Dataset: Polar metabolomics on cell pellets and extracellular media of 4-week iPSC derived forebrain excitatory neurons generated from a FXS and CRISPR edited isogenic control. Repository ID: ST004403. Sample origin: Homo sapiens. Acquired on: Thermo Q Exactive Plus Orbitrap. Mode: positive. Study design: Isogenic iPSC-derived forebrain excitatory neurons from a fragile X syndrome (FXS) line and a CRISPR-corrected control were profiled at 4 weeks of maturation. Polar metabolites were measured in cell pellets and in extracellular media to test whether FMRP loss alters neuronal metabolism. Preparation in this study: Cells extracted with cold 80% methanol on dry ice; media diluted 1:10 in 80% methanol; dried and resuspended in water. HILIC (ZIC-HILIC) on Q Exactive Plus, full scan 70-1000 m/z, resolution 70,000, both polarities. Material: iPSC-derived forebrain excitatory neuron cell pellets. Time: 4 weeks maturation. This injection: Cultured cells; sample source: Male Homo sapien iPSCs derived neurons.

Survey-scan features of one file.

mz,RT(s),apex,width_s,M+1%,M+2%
658.066,445,1.8e5,13,-,-
660.063,445,1.4e5,13,-,-
662.061,445,1.4e5,7,-,-
129.055,445,1.2e5,16,-,-
232.043,445,9.9e4,10,-,-
656.069,445,9.3e4,9,-,-
337.051,445,6.1e4,6,-,-
129.074,445,5.9e4,9,-,-
445.054,445,5.5e4,7,-,-
717.061,446,1.1e6,12,7,43
499.057,446,1.1e6,13,-,-
709.073,446,1.1e6,13,-,-
444.057,446,1.1e6,13,-,-
448.051,446,8.5e5,13,-,-
497.060,446,8.4e5,13,-,-
285.047,446,8.0e5,13,-,-
501.054,446,7.8e5,13,-,-
179.041,446,7.7e5,12,-,-
391.053,446,5.9e5,12,-,-
342.044,446,5.8e5,13,-,-
393.051,446,5.8e5,13,-,-
442.060,446,4.9e5,12,-,-
503.051,446,3.8e5,13,-,-
450.048,446,3.7e5,10,-,-
395.047,446,3.2e5,12,-,-
495.063,446,2.9e5,12,-,-
389.057,446,2.7e5,13,-,-
181.038,446,2.6e5,10,-,-
554.057,446,2.3e5,10,-,-
552.060,446,2.0e5,12,-,-
344.041,446,2.0e5,10,-,-
605.064,446,1.9e5,13,-,-
607.060,446,1.9e5,12,-,-
96.045,446,1.7e5,53,-,-
183.087,446,1.7e5,17,-,-
165.076,446,1.5e5,16,-,-
505.048,446,1.4e5,12,-,-
609.057,446,1.3e5,9,-,-
553.059,446,1.2e5,10,-,-
550.063,446,1.0e5,12,-,-
556.053,446,1.0e5,9,-,-
339.048,446,9.3e4,12,-,-
79.451,446,8.6e4,12,-,-
452.045,446,8.5e4,9,-,-
163.133,446,8.2e4,39,-,-
78.785,446,5.9e4,7,-,-
223.075,446,5.2e4,19,-,-
347.094,448,2.6e5,10,-,-
170.118,448,1.5e5,30,-,-
156.984,448,1.5e5,23,-,-
204.087,448,1.3e5,26,-,-
603.066,448,1.3e5,9,-,-
308.091,448,1.0e5,24,-,-
171.077,448,8.6e4,10,-,-
236.165,448,6.7e4,22,-,-
239.139,449,9.1e5,27,-,-
292.103,449,8.2e5,11,10,-
128.071,449,7.1e5,40,-,-
130.050,449,3.0e5,16,-,-
158.081,449,2.3e5,16,-,-
355.171,449,1.6e5,6,-,-
231.098,449,1.4e5,20,-,-
275.135,449,1.3e5,19,-,-
162.076,449,1.2e5,36,-,-
216.087,449,8.5e4,16,-,-
196.007,449,7.7e4,19,-,-
447.051,449,7.4e4,12,-,-
123.067,449,6.6e4,30,-,-
113.035,449,5.5e4,9,-,-
144.066,451,7.1e5,29,-,-
305.070,451,4.8e5,10,-,-
582.273,451,1.7e5,7,-,-
142.134,451,1.6e5,26,-,-
193.134,451,1.6e5,47,-,-
440.061,452,1.0e6,9,-,-
250.051,452,6.1e5,9,-,-
244.098,452,3.6e5,10,-,-
263.074,452,3.4e5,7,-,-
229.119,452,3.2e5,13,-,-
399.137,452,3.1e5,7,-,-
89.108,452,2.7e5,10,-,-
348.070,452,2.4e5,4,-,-
600.284,452,2.3e5,10,-,-
203.049,452,2.0e5,10,-,-
160.097,452,1.2e5,7,-,-
332.095,454,6.3e5,10,-,-
262.102,454,3.9e5,7,-,-
115.087,454,3.8e5,16,-,-
592.300,454,3.0e5,9,60,-
349.118,454,2.6e5,7,-,-
165.112,454,1.6e5,10,-,-
181.097,454,1.5e5,9,-,-
365.105,455,6.6e5,13,-,-
214.067,455,4.6e5,14,-,-
380.151,455,4.4e5,9,34,-
198.043,455,4.2e5,10,-,-
149.023,455,3.6e5,59,-,-
172.116,455,2.4e5,55,-,-
260.172,455,2.1e5,7,-,-
258.132,456,9.3e5,27,-,-
